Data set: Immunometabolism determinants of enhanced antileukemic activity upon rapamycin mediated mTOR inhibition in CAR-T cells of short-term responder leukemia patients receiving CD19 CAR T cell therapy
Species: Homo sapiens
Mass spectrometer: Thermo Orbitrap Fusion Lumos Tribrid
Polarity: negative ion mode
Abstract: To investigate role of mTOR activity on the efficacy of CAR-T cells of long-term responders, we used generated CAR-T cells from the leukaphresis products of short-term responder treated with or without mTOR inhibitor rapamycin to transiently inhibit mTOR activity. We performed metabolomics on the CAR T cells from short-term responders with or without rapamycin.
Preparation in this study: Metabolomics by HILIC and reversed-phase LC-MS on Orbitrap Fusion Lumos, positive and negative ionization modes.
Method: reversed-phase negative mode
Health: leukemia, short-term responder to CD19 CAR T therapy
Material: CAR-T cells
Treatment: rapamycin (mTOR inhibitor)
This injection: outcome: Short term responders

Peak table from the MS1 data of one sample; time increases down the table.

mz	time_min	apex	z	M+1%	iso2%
343.039	12.87	1.2e5	-	-	-
317.023	12.88	4.7e5	-	-	-
331.039	12.88	1.9e5	-	-	-
349.049	12.88	1.5e5	-	-	-
209.155	12.89	7.6e5	-	-	-
383.982	12.89	1.4e5	-	-	-
565.032	12.89	1.3e5	-	-	-
489.271	12.89	1.2e5	-	-	-
347.033	12.90	3.7e5	-	-	-
239.060	12.90	2.7e5	-	-	-
223.028	12.90	2.3e5	-	-	-
358.002	12.90	1.5e5	-	-	-
245.103	12.90	1.2e5	-	-	-
294.982	12.91	4.8e5	-	-	-
313.202	12.91	1.3e5	-	-	-
316.987	12.93	7.5e5	-	-	-
288.992	12.93	5.5e5	-	-	-
230.988	12.93	5.5e5	-	-	-
301.028	12.93	2.7e5	-	-	-
565.012	12.93	1.7e5	-	-	-
341.197	12.93	1.4e5	-	-	-
191.108	12.94	4.9e5	-	-	-
261.016	12.94	4.6e5	-	-	-
270.207	12.94	3.8e5	-	-	-
399.046	12.94	2.3e5	-	-	-
179.013	12.94	1.5e5	-	-	-
333.036	12.94	1.1e5	-	-	-
318.983	12.95	7.1e5	-	-	-
219.005	12.95	4.4e5	-	-	-
157.051	12.95	1.4e5	-	-	-
338.033	12.95	1.2e5	-	-	-
262.995	12.95	7.1e5	-	-	-
252.991	12.95	5.4e5	-	-	-
351.045	12.95	3.9e5	-	-	-
311.186	12.95	2.2e5	-	-	-
239.014	12.95	2.0e5	-	-	-
259.019	12.95	1.8e5	-	-	-
296.979	12.96	5.1e5	-	-	-
448.307	12.96	3.1e5	-	-	-
345.036	12.96	1.5e5	-	-	-
447.047	12.96	1.5e5	-	-	-
162.982	12.96	1.3e5	-	-	-
299.150	12.96	1.3e5	-	-	-
295.001	12.97	7.3e5	-	-	-
280.985	12.97	6.6e5	-	-	-
375.026	12.97	4.7e5	-	-	-
293.004	12.97	4.4e5	-	-	-
227.012	12.97	2.6e5	-	-	-
236.096	12.97	2.5e5	-	-	-
409.050	12.97	1.4e5	-	-	-
198.999	12.98	2.9e5	-	-	-
587.015	12.98	1.3e5	-	-	-
399.237	12.99	3.4e5	-	-	-
319.019	13.00	6.6e5	-	-	-
411.239	13.00	5.0e5	-	-	-
342.983	13.00	4.7e5	-	-	-
309.017	13.00	3.6e5	-	-	-
235.000	13.01	4.7e5	-	-	-
329.023	13.01	3.3e5	-	-	-
281.022	13.01	2.5e5	-	-	-
324.017	13.01	1.9e5	-	-	-
310.977	13.01	1.8e5	-	-	-
480.993	13.01	1.4e5	-	-	-
247.020	13.01	1.3e5	-	-	-
363.045	13.02	2.1e5	-	-	-
549.038	13.02	1.5e5	-	-	-
535.003	13.03	1.4e5	-	-	-
307.019	13.04	6.6e5	-	-	-
597.018	13.04	1.4e5	-	-	-
393.017	13.05	6.7e5	-	-	-
339.025	13.05	4.3e5	-	-	-
341.023	13.05	3.9e5	-	-	-
367.039	13.05	3.5e5	-	-	-
361.029	13.05	3.5e5	-	-	-
393.055	13.05	1.5e5	-	-	-
347.014	13.07	6.3e5	-	-	-
211.019	13.07	1.5e5	-	-	-
313.011	13.08	5.9e5	-	-	-
231.005	13.08	4.9e5	-	-	-
323.033	13.08	1.8e5	-	-	-
395.051	13.08	1.7e5	-	-	-
245.003	13.09	6.1e5	-	-	-
355.039	13.09	1.6e5	-	-	-
747.565	13.09	1.5e5	-	-	-
248.080	13.10	2.8e5	-	-	-
356.979	13.10	2.0e5	-	-	-
248.960	13.10	1.7e5	-	-	-
343.039	13.10	1.6e5	-	-	-
353.024	13.10	6.7e5	-	-	-
349.029	13.10	4.6e5	-	-	-
259.119	13.10	1.4e5	-	-	-
361.049	13.10	1.4e5	-	-	-
379.039	13.11	3.6e5	-	-	-
306.982	13.11	3.4e5	-	-	-
341.197	13.11	1.4e5	-	-	-
365.024	13.12	6.6e5	-	-	-
425.024	13.12	6.1e5	-	-	-
286.210	13.12	2.0e5	-	-	-
220.147	13.14	6.2e5	-	-	-
251.129	13.15	5.1e5	-	-	-
297.153	13.16	6.1e5	-	-	-
328.986	13.16	4.0e5	-	-	-
241.145	13.16	3.6e5	-	-	-
187.134	13.16	2.7e5	-	-	-
269.176	13.16	2.3e5	-	-	-
561.038	13.16	1.9e5	-	-	-
307.156	13.16	1.7e5	-	-	-
359.014	13.17	6.5e5	-	-	-
327.008	13.17	6.2e5	-	-	-
299.013	13.17	5.5e5	-	-	-
407.033	13.17	3.9e5	-	-	-
411.046	13.17	3.2e5	-	-	-
245.021	13.17	1.9e5	-	-	-
423.046	13.17	1.7e5	-	-	-
389.043	13.17	1.7e5	-	-	-
601.031	13.17	1.7e5	-	-	-
402.984	13.17	1.6e5	-	-	-
344.998	13.18	6.6e5	-	-	-
377.023	13.18	5.1e5	-	-	-
298.976	13.18	3.9e5	-	-	-
251.012	13.18	3.7e5	-	-	-
373.030	13.18	3.3e5	-	-	-
327.026	13.18	3.3e5	-	-	-
427.040	13.18	3.2e5	-	-	-
325.029	13.18	2.7e5	-	-	-
313.029	13.18	1.9e5	-	-	-
512.999	13.18	1.8e5	-	-	-
519.048	13.18	1.4e5	-	-	-
283.191	13.19	7.2e5	-	-	-
224.996	13.19	6.9e5	-	-	-
295.020	13.19	2.9e5	-	-	-
421.049	13.19	2.0e5	-	-	-
523.041	13.19	1.9e5	-	-	-
503.053	13.19	1.5e5	-	-	-
514.996	13.19	1.5e5	-	-	-
381.035	13.20	4.0e5	-	-	-
271.191	13.20	2.5e5	-	-	-
325.202	13.20	2.4e5	-	-	-
345.017	13.21	6.5e5	-	-	-
312.992	13.21	6.1e5	-	-	-
263.012	13.21	3.9e5	-	-	-
351.026	13.21	3.0e5	-	-	-
287.223	13.21	2.2e5	-	-	-
495.047	13.21	1.6e5	-	-	-
367.020	13.22	6.6e5	-	-	-
379.020	13.22	6.2e5	-	-	-
397.030	13.22	5.8e5	-	-	-
385.030	13.22	5.0e5	-	-	-
371.032	13.22	2.7e5	-	-	-
395.051	13.22	1.8e5	-	-	-
575.035	13.22	1.6e5	-	-	-
164.997	13.23	1.6e5	-	-	-
365.041	13.23	1.9e5	-	-	-
290.988	13.25	5.0e5	-	-	-
310.995	13.25	4.2e5	-	-	-
334.977	13.26	3.6e5	-	-	-
315.254	13.26	3.4e5	-	-	-
383.051	13.26	2.9e5	-	-	-
270.981	13.26	2.9e5	-	-	-
232.984	13.27	5.9e5	-	-	-
502.996	13.27	1.6e5	-	-	-
302.988	13.28	7.1e5	-	-	-
331.021	13.28	3.6e5	-	-	-
500.278	13.28	2.3e5	-	-	-
286.210	13.28	1.8e5	-	-	-
585.018	13.28	1.5e5	-	-	-
330.982	13.29	3.1e5	-	-	-
344.979	13.29	2.6e5	-	-	-
390.983	13.29	2.3e5	-	-	-
350.989	13.30	6.8e5	-	-	-
401.042	13.30	5.1e5	-	-	-
363.027	13.30	4.3e5	-	-	-
391.039	13.30	2.7e5	-	-	-
293.022	13.30	2.6e5	-	-	-
345.035	13.30	2.0e5	-	-	-
248.979	13.30	1.9e5	-	-	-
439.039	13.31	4.0e5	-	-	-
349.011	13.32	6.3e5	-	-	-
429.037	13.32	5.5e5	-	-	-
391.020	13.32	5.0e5	-	-	-
389.023	13.33	4.7e5	-	-	-
392.980	13.33	3.4e5	-	-	-
235.170	13.33	2.3e5	-	-	-
475.197	13.33	2.1e5	-	-	-
374.014	13.33	1.6e5	-	-	-
547.003	13.33	1.6e5	-	-	-
411.008	13.34	7.6e5	-	-	-
343.213	13.34	2.0e5	-	-	-
331.001	13.35	7.5e5	-	-	-
399.026	13.35	6.5e5	-	-	-
369.016	13.35	5.6e5	-	-	-
342.007	13.35	2.0e5	-	-	-
463.059	13.35	1.7e5	-	-	-
410.990	13.36	4.1e5	-	-	-
216.989	13.36	3.7e5	-	-	-
443.053	13.36	2.3e5	-	-	-
587.015	13.36	2.0e5	-	-	-
443.014	13.37	7.6e5	-	-	-
396.992	13.37	6.2e5	-	-	-
236.996	13.37	6.2e5	-	-	-
